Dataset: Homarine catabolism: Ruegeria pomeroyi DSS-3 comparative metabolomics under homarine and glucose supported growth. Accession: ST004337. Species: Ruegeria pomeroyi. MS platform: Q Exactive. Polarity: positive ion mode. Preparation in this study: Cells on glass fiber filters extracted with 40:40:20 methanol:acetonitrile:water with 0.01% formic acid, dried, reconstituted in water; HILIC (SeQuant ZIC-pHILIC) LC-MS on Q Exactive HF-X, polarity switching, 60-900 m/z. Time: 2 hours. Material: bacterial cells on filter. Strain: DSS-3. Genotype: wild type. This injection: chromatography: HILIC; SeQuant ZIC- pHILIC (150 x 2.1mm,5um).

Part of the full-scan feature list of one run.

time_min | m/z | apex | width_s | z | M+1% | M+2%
0.10 | 115.0757 | 1.3e5 | 5 | - | - | -
0.10 | 113.0601 | 1.1e5 | 3 | - | - | -
0.10 | 226.0535 | 9.9e4 | 4 | - | - | -
0.10 | 139.1120 | 7.0e4 | 5 | - | - | -
0.10 | 169.1225 | 4.8e4 | 5 | - | - | -
0.12 | 125.0824 | 2.0e5 | 4 | - | - | -
0.12 | 102.0918 | 1.9e5 | 31 | - | - | -
0.12 | 72.0451 | 1.9e5 | 4 | - | - | -
0.12 | 100.0398 | 1.8e5 | 4 | - | - | -
0.12 | 170.0271 | 1.6e5 | 3 | - | - | -
0.12 | 96.0562 | 1.6e5 | 4 | - | - | -
0.12 | 391.2845 | 1.4e5 | 9 | - | - | -
0.12 | 97.0402 | 1.3e5 | 5 | - | - | -
0.12 | 69.0455 | 1.2e5 | 4 | - | - | -
0.12 | 102.0554 | 1.2e5 | 5 | - | - | -
0.12 | 111.0669 | 1.1e5 | 6 | - | - | -
0.12 | 107.0496 | 1.1e5 | 5 | - | - | -
0.12 | 138.0664 | 1.0e5 | 3 | - | - | -
0.12 | 101.0350 | 1.0e5 | 5 | - | - | -
0.12 | 115.0506 | 1.0e5 | 5 | - | - | -
0.12 | 70.0407 | 8.3e4 | 4 | - | - | -
0.12 | 89.0603 | 7.6e4 | 7 | - | - | -
0.12 | 109.1016 | 7.5e4 | 4 | - | - | -
0.12 | 114.0554 | 7.2e4 | 5 | - | - | -
0.12 | 175.0537 | 7.2e4 | 5 | - | - | -
0.12 | 114.0302 | 7.2e4 | 5 | - | - | -
0.12 | 159.0225 | 7.2e4 | 5 | - | - | -
0.12 | 100.0875 | 6.8e4 | 4 | - | - | -
0.12 | 128.0457 | 6.6e4 | 4 | - | - | -
0.12 | 138.9690 | 5.9e4 | 6 | - | - | -
0.12 | 108.0449 | 5.8e4 | 5 | - | - | -
0.12 | 97.0514 | 5.7e4 | 6 | - | - | -
0.12 | 136.9710 | 5.5e4 | 4 | - | - | -
0.12 | 107.0860 | 5.3e4 | 5 | - | - | -
0.12 | 230.0850 | 5.1e4 | 5 | - | - | -
0.12 | 171.1381 | 3.8e4 | 8 | - | - | -
0.12 | 121.1015 | 3.5e4 | 7 | - | - | -
0.13 | 70.0659 | 1.9e5 | 36 | - | - | -
0.13 | 123.0556 | 1.8e5 | 5 | - | - | -
0.13 | 128.0820 | 1.8e5 | 4 | - | - | -
0.13 | 127.0868 | 1.7e5 | 5 | - | - | -
0.13 | 144.1384 | 1.4e5 | 4 | - | - | -
0.13 | 129.0661 | 1.3e5 | 38 | - | - | -
0.13 | 88.0512 | 1.3e5 | 24 | - | - | -
0.13 | 122.0716 | 1.1e5 | 4 | - | - | -
0.13 | 113.0462 | 1.1e5 | 4 | - | - | -
0.13 | 119.0688 | 1.1e5 | 10 | - | - | -
0.13 | 117.0663 | 1.1e5 | 5 | - | - | -
0.13 | 236.0739 | 1.0e5 | 6 | - | - | -
0.13 | 110.0605 | 9.9e4 | 6 | - | - | -
0.13 | 152.0821 | 9.4e4 | 4 | - | - | -
0.13 | 109.0764 | 9.4e4 | 5 | - | - | -
0.13 | 130.0613 | 9.0e4 | 13 | - | - | -
0.13 | 103.0507 | 8.8e4 | 5 | - | - | -
0.13 | 127.0616 | 8.6e4 | 4 | - | - | -
0.13 | 141.0658 | 8.3e4 | 4 | - | - | -
0.13 | 89.0716 | 7.7e4 | 7 | - | - | -
0.13 | 128.0708 | 7.4e4 | 4 | - | - | -
0.13 | 137.0711 | 7.1e4 | 4 | - | - | -
0.13 | 155.0929 | 7.1e4 | 4 | - | - | -
0.13 | 130.0865 | 7.0e4 | 5 | - | - | -
0.13 | 96.0450 | 6.8e4 | 12 | - | - | -
0.13 | 139.0503 | 6.8e4 | 5 | - | - | -
0.13 | 154.1340 | 5.8e4 | 11 | - | - | -
0.13 | 168.0768 | 5.7e4 | 4 | - | - | -
0.13 | 108.0561 | 5.6e4 | 4 | - | - | -
0.13 | 156.0769 | 5.4e4 | 5 | - | - | -
0.13 | 90.0556 | 4.2e4 | 5 | - | - | -
0.13 | 142.0612 | 3.5e4 | 6 | - | - | -
0.15 | 520.3557 | 9.2e4 | 14 | - | - | -
0.15 | 268.1545 | 3.5e4 | 7 | - | - | -
0.16 | 223.0968 | 6.6e4 | 7 | - | - | -
0.16 | 257.1532 | 5.4e4 | 17 | - | - | -
0.16 | 279.1592 | 2.5e4 | 62 | - | - | -
0.16 | 262.1440 | 1.7e4 | 12 | - | - | -
0.20 | 91.0508 | 1.8e5 | 14 | - | - | -
0.20 | 153.0910 | 2.1e4 | 21 | - | - | -
0.21 | 150.0915 | 2.0e4 | 56 | - | - | -
0.23 | 86.0607 | 1.2e5 | 19 | - | - | -
0.23 | 286.2125 | 2.9e4 | 33 | - | - | -
0.23 | 358.2338 | 2.5e4 | 33 | - | - | -
0.23 | 131.1626 | 1.8e4 | 38 | - | - | -
0.24 | 365.3166 | 2.2e4 | 16 | - | - | -
0.24 | 341.1038 | 1.7e4 | 23 | - | - | -
0.26 | 136.0217 | 1.3e5 | 31 | - | - | -
0.26 | 179.0638 | 1.7e4 | 61 | - | - | -
0.28 | 127.0730 | 4.9e4 | 29 | - | - | -
0.28 | 119.0826 | 2.0e4 | 9 | - | - | -
0.28 | 258.2794 | 1.7e4 | 59 | - | - | -
0.29 | 94.0657 | 1.6e5 | 39 | - | - | -
0.29 | 60.0582 | 5.1e4 | 12 | - | - | -
0.29 | 149.1174 | 2.1e4 | 46 | - | - | -
0.29 | 133.0636 | 2.0e4 | 11 | - | - | -
0.29 | 78.9564 | 1.9e4 | 59 | - | - | -
0.29 | 130.0654 | 1.6e4 | 50 | - | - | -
0.29 | 399.3946 | 1.6e4 | 35 | - | - | -
0.31 | 73.0655 | 1.8e4 | 57 | - | - | -
0.33 | 128.9537 | 9.3e4 | 9 | - | - | -
0.33 | 136.0759 | 4.7e4 | 59 | - | - | -
0.33 | 93.0453 | 2.9e4 | 61 | - | - | -
0.33 | 135.1017 | 1.6e4 | 57 | - | - | -
0.34 | 273.2537 | 3.2e4 | 38 | - | - | -
0.34 | 89.1079 | 2.7e4 | 62 | - | - | -
0.36 | 137.1155 | 4.2e4 | 63 | - | - | -
0.36 | 148.1121 | 3.2e4 | 64 | - | - | -
0.38 | 91.0508 | 1.6e5 | 4 | - | - | -
0.38 | 708.5117 | 2.7e4 | 29 | - | - | -
0.38 | 329.2799 | 2.5e4 | 64 | - | - | -
0.39 | 165.1469 | 2.0e4 | 61 | - | - | -
0.39 | 140.0108 | 1.5e4 | 23 | - | - | -
0.44 | 91.0508 | 1.7e5 | 45 | - | - | -
0.44 | 144.9275 | 4.5e4 | 57 | - | - | -
0.44 | 133.0634 | 2.1e4 | 6 | - | - | -
0.46 | 62.9825 | 4.0e4 | 60 | - | - | -
0.47 | 192.1385 | 1.6e4 | 58 | - | - | -
0.49 | 224.1645 | 1.6e4 | 58 | - | - | -
0.50 | 100.1126 | 1.4e5 | 37 | - | - | -
0.52 | 107.9672 | 2.2e4 | 60 | - | - | -
0.57 | 208.1698 | 2.8e4 | 62 | - | - | -
0.59 | 128.9537 | 1.1e5 | 51 | - | - | -
0.59 | 137.0822 | 3.5e4 | 3 | - | - | -
0.70 | 133.0636 | 2.3e4 | 19 | - | - | -
0.78 | 288.2898 | 2.1e4 | 61 | - | - | -
0.78 | 319.0548 | 1.7e4 | 56 | - | - | -
0.83 | 229.1993 | 2.5e4 | 41 | - | - | -
0.85 | 400.8876 | 2.8e4 | 49 | - | - | -
0.85 | 168.1232 | 2.0e4 | 39 | - | - | -
0.86 | 222.1126 | 1.6e4 | 48 | - | - | -
0.95 | 162.1107 | 1.9e4 | 15 | - | - | -
0.97 | 235.0806 | 2.8e4 | 47 | - | - | -
0.97 | 164.1365 | 2.3e4 | 63 | - | - | -
0.98 | 261.1211 | 6.8e4 | 52 | - | - | -
1.03 | 211.1694 | 1.8e4 | 62 | - | - | -
1.05 | 148.0952 | 2.1e4 | 8 | - | - | -
1.05 | 538.1638 | 1.6e4 | 60 | - | - | -
1.06 | 240.1424 | 5.3e4 | 64 | - | - | -
1.06 | 151.1312 | 3.4e4 | 62 | - | - | -
1.06 | 243.2069 | 2.5e4 | 62 | - | - | -
1.06 | 493.3274 | 2.2e4 | 62 | - | - | -
1.06 | 475.2973 | 1.8e4 | 16 | - | - | -
1.06 | 278.2116 | 1.7e4 | 34 | - | - | -
1.06 | 445.1649 | 1.6e4 | 43 | - | - | -
1.08 | 316.1884 | 3.6e4 | 29 | - | - | -
1.08 | 150.0268 | 2.0e4 | 62 | - | - | -
1.10 | 311.2329 | 1.9e4 | 31 | - | - | -
1.11 | 156.1384 | 1.8e4 | 60 | - | - | -
1.11 | 155.1068 | 1.7e4 | 23 | - | - | -
1.13 | 133.0634 | 1.6e4 | 5 | - | - | -
1.15 | 313.1435 | 2.7e4 | 62 | - | - | -
1.15 | 394.3528 | 1.8e4 | 59 | - | - | -
1.16 | 598.2874 | 2.8e4 | 4 | - | - | -
1.16 | 84.0580 | 2.0e4 | 21 | - | - | -
1.18 | 220.1333 | 5.8e4 | 70 | - | - | -
1.18 | 170.1177 | 5.0e4 | 65 | - | - | -
1.18 | 290.2690 | 4.1e4 | 64 | - | - | -
1.18 | 315.3008 | 2.8e4 | 63 | - | - | -
1.19 | 230.2480 | 6.9e4 | 66 | - | - | -
1.21 | 453.2381 | 1.1e5 | 9 | 2 | 56 | -
1.21 | 250.9880 | 6.2e4 | 43 | - | - | -
1.21 | 66.0346 | 3.2e4 | 63 | - | - | -
1.22 | 252.1661 | 1.0e5 | 7 | - | - | -
1.22 | 790.5887 | 9.9e4 | 7 | - | - | -
1.22 | 161.0962 | 8.4e4 | 3 | - | - | -
1.22 | 105.0452 | 6.8e4 | 85 | - | - | -
1.24 | 698.3584 | 2.0e5 | 14 | - | - | -
1.24 | 551.2710 | 1.5e5 | 15 | - | - | -
1.24 | 596.2913 | 1.1e5 | 13 | - | - | -
1.24 | 694.3283 | 1.1e5 | 8 | - | - | -
1.24 | 700.3743 | 6.1e4 | 6 | - | - | -
1.24 | 106.0530 | 5.6e4 | 49 | - | - | -
1.25 | 512.3799 | 1.7e5 | 10 | 1 | 42 | -
1.25 | 468.3171 | 1.3e5 | 16 | - | - | -
1.25 | 225.2075 | 9.7e4 | 71 | - | - | -
1.25 | 588.3142 | 9.1e4 | 19 | - | - | -
1.25 | 730.5333 | 8.9e4 | 8 | - | - | -
1.25 | 602.3015 | 8.4e4 | 27 | - | - | -
1.25 | 541.2913 | 7.8e4 | 8 | - | - | -
1.25 | 512.3446 | 7.6e4 | 10 | - | - | -
1.25 | 668.3487 | 7.0e4 | 9 | - | - | -
1.25 | 91.0547 | 5.8e4 | 8 | - | - | -
1.27 | 390.2230 | 1.9e5 | 15 | - | - | -
1.27 | 496.3478 | 1.6e5 | 9 | - | - | -
1.27 | 538.2863 | 1.6e5 | 15 | - | - | -
1.27 | 672.4904 | 1.5e5 | 9 | - | - | -
1.27 | 84.0644 | 1.5e5 | 65 | - | - | -
1.27 | 91.0297 | 1.1e5 | 443 | - | - | -
1.27 | 615.4501 | 1.1e5 | 9 | - | - | -
1.27 | 656.3492 | 1.1e5 | 9 | - | - | -
1.27 | 564.7914 | 8.9e4 | 14 | - | - | -
1.27 | 540.3740 | 8.8e4 | 16 | - | - | -
1.27 | 506.3498 | 8.7e4 | 17 | - | - | -
1.27 | 571.8332 | 8.6e4 | 13 | - | - | -
1.27 | 554.3886 | 8.1e4 | 11 | - | - | -
1.27 | 572.4011 | 6.5e4 | 7 | - | - | -
1.27 | 526.3596 | 5.1e4 | 7 | - | - | -
1.29 | 542.3899 | 1.7e5 | 7 | - | - | -
1.29 | 508.2387 | 1.0e5 | 17 | - | - | -
1.29 | 175.1231 | 9.8e4 | 70 | - | - | -
1.29 | 426.2336 | 9.3e4 | 6 | - | - | -
1.29 | 699.3635 | 8.8e4 | 6 | - | - | -
